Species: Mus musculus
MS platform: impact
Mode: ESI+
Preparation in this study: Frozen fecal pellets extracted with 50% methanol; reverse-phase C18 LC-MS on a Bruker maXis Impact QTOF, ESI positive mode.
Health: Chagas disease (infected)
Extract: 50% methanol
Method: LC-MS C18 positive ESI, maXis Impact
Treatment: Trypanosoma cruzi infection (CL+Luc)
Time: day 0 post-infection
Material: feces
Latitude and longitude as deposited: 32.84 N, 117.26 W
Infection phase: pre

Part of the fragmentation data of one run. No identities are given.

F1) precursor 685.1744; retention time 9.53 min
ms2 <- data.frame(mz = c(87.0481, 99.0852, 115.0796, 117.0958, 133.0915, 157.1273, 175.1378, 233.1783, 389.2475, 683.4505),
  intensity = c(31, 30, 52, 100, 52, 35, 64, 35, 33, 64))

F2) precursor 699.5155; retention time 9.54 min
ms2 <- data.frame(mz = c(223.0673, 285.0120, 299.0652, 355.0723, 356.0732, 359.0309, 371.1039, 429.0891, 697.4528, 697.7895),
  intensity = c(39, 24, 44, 100, 20, 44, 27, 23, 18, 18))

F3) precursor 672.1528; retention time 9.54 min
ms2 <- data.frame(mz = c(89.0648, 99.0850, 115.0794, 117.0951, 133.0888, 175.1362, 233.1783, 651.4246, 669.4375, 669.9334),
  intensity = c(42, 39, 42, 100, 58, 83, 47, 39, 56, 47))

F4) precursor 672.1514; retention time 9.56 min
ms2 <- data.frame(mz = c(99.0857, 115.0792, 117.0951, 133.0897, 157.1264, 175.1365, 177.1165, 447.2884, 505.3276, 669.4370),
  intensity = c(43, 42, 100, 36, 49, 57, 41, 38, 43, 69))

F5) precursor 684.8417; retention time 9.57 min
ms2 <- data.frame(mz = c(99.0857, 115.0798, 117.0948, 133.0895, 157.1256, 175.1374, 447.2909, 505.3320, 682.7806, 683.1110),
  intensity = c(51, 34, 100, 45, 38, 72, 49, 38, 69, 60))

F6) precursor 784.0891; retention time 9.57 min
ms2 <- data.frame(mz = c(117.0956, 175.1366, 233.1781, 447.2927, 505.3338, 563.3780, 621.4189, 780.8487, 781.1821, 781.5166),
  intensity = c(76, 75, 51, 73, 52, 54, 47, 91, 100, 67))

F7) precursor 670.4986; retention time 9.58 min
ms2 <- data.frame(mz = c(87.0489, 89.0642, 117.0957, 175.1360, 389.2533, 447.2931, 505.3286, 563.3762, 668.4425, 668.7776),
  intensity = c(48, 33, 100, 60, 31, 46, 40, 49, 33, 40))

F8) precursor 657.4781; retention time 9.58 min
ms2 <- data.frame(mz = c(99.0858, 115.0786, 117.0958, 133.0910, 157.1259, 175.1364, 391.2327, 505.3328, 535.3477, 654.4291),
  intensity = c(44, 39, 100, 71, 52, 73, 38, 38, 39, 42))

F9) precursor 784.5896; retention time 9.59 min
ms2 <- data.frame(mz = c(117.0958, 175.1372, 447.2964, 505.3344, 563.3755, 621.4184, 679.4615, 780.8490, 781.1818, 781.5202),
  intensity = c(85, 78, 66, 71, 59, 59, 50, 57, 100, 53))

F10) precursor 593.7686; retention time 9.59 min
ms2 <- data.frame(mz = c(117.0973, 175.1361, 371.2420, 389.2523, 390.2507, 447.2937, 505.3398, 591.3911, 591.6331, 591.8909),
  intensity = c(71, 65, 39, 82, 41, 100, 69, 43, 43, 41))

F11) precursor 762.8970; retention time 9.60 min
ms2 <- data.frame(mz = c(87.0490, 99.0860, 108.0911, 117.0955, 157.1281, 175.1365, 233.1782, 737.5014, 760.8350, 761.1654),
  intensity = c(38, 39, 38, 98, 53, 100, 57, 46, 39, 40))

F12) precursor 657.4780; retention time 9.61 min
ms2 <- data.frame(mz = c(87.0495, 99.0854, 115.0807, 117.0964, 133.0904, 157.1271, 175.1379, 177.1152, 389.2490, 447.2964),
  intensity = c(44, 44, 58, 100, 93, 50, 82, 43, 54, 61))

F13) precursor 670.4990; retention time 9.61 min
ms2 <- data.frame(mz = c(117.0962, 175.1376, 389.2509, 447.2913, 505.3345, 563.3736, 621.4139, 668.1057, 668.4393, 668.7703),
  intensity = c(81, 69, 49, 49, 48, 51, 47, 70, 100, 47))

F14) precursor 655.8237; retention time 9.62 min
ms2 <- data.frame(mz = c(117.0959, 133.0908, 157.1266, 175.1362, 389.2513, 447.2947, 563.3784, 653.4183, 653.7664, 654.0954),
  intensity = c(100, 34, 45, 47, 47, 75, 34, 42, 48, 34))

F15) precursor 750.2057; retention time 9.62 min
ms2 <- data.frame(mz = c(99.0856, 115.0797, 117.0954, 133.0922, 144.0830, 157.1274, 175.1368, 233.1778, 746.4911, 746.8297),
  intensity = c(40, 50, 100, 31, 29, 36, 61, 34, 26, 34))

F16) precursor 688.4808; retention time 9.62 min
ms2 <- data.frame(mz = c(117.0958, 175.1373, 447.2940, 505.3355, 563.3824, 621.4178, 683.4203, 684.9652, 685.2087, 685.4652),
  intensity = c(100, 72, 85, 56, 65, 51, 54, 58, 58, 91))

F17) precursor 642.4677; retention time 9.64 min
ms2 <- data.frame(mz = c(99.0852, 115.0803, 117.0956, 157.1267, 175.1369, 233.1783, 389.2516, 447.2964, 639.1608, 639.4173),
  intensity = c(43, 32, 100, 58, 54, 42, 38, 46, 44, 71))

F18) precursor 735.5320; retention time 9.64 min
ms2 <- data.frame(mz = c(89.0656, 99.0860, 115.0804, 117.0958, 133.0911, 157.1264, 175.1369, 177.1166, 233.1787, 732.4871),
  intensity = c(46, 41, 39, 100, 64, 52, 91, 34, 44, 42))

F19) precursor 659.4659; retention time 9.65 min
ms2 <- data.frame(mz = c(117.0962, 157.1270, 175.1367, 389.2532, 425.2659, 447.2935, 454.2844, 505.3341, 563.3787, 621.4182),
  intensity = c(94, 53, 81, 94, 53, 100, 50, 69, 70, 71))

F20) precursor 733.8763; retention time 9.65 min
ms2 <- data.frame(mz = c(89.0641, 99.0865, 117.0955, 133.0913, 157.1270, 175.1375, 233.1786, 731.4819, 731.8135, 732.1448),
  intensity = c(49, 50, 100, 46, 40, 76, 51, 57, 75, 61))

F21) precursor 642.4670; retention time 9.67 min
ms2 <- data.frame(mz = c(117.0966, 157.1256, 175.1369, 389.2538, 435.2581, 447.2943, 505.3354, 563.3782, 621.4161, 639.4173),
  intensity = c(90, 49, 100, 98, 46, 93, 61, 75, 49, 56))

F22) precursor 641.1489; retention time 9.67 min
ms2 <- data.frame(mz = c(117.0958, 175.1364, 389.2535, 447.2950, 505.3343, 563.3804, 621.4201, 637.6813, 637.9366, 639.4229),
  intensity = c(100, 71, 69, 92, 79, 63, 51, 54, 48, 72))

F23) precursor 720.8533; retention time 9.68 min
ms2 <- data.frame(mz = c(87.0496, 99.0842, 115.0795, 117.0963, 133.0908, 157.1259, 175.1369, 177.1181, 233.1798, 717.8095),
  intensity = c(25, 34, 33, 100, 54, 52, 79, 24, 43, 32))

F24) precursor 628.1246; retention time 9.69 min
ms2 <- data.frame(mz = c(117.0960, 157.1264, 175.1366, 389.2535, 391.2302, 439.2815, 447.2947, 505.3359, 563.3752, 621.4165),
  intensity = c(100, 42, 49, 45, 29, 27, 60, 45, 40, 38))

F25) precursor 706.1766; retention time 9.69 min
ms2 <- data.frame(mz = c(99.0858, 115.0795, 117.0951, 133.0904, 157.1263, 175.1356, 177.1163, 233.1772, 419.2652, 703.1299),
  intensity = c(35, 32, 100, 64, 54, 54, 29, 34, 39, 40))

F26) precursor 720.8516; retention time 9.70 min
ms2 <- data.frame(mz = c(115.0795, 117.0950, 133.0899, 157.1265, 175.1359, 233.1772, 505.3331, 717.1415, 717.4691, 717.8114),
  intensity = c(54, 100, 56, 58, 86, 52, 53, 53, 49, 68))

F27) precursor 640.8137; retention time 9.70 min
ms2 <- data.frame(mz = c(117.0961, 175.1370, 389.2524, 447.2978, 505.3358, 637.4331, 637.6843, 637.9305, 638.7543, 639.0896),
  intensity = c(54, 36, 41, 50, 40, 31, 50, 48, 100, 74))

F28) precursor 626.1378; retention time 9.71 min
ms2 <- data.frame(mz = c(117.0953, 175.1372, 389.2516, 447.2922, 468.3058, 505.3367, 507.3185, 563.3730, 623.3995, 624.4073),
  intensity = c(100, 75, 73, 89, 38, 54, 41, 43, 42, 54))

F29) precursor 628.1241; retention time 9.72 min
ms2 <- data.frame(mz = c(99.0851, 117.0956, 157.1258, 175.1375, 389.2535, 391.2331, 447.2971, 505.3354, 563.3760, 621.4214),
  intensity = c(42, 100, 44, 66, 55, 39, 74, 61, 56, 51))

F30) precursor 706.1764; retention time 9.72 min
ms2 <- data.frame(mz = c(99.0842, 115.0801, 117.0952, 133.0901, 157.1273, 175.1375, 177.1165, 233.1785, 563.3777, 703.1316),
  intensity = c(41, 47, 100, 40, 53, 82, 38, 46, 38, 46))
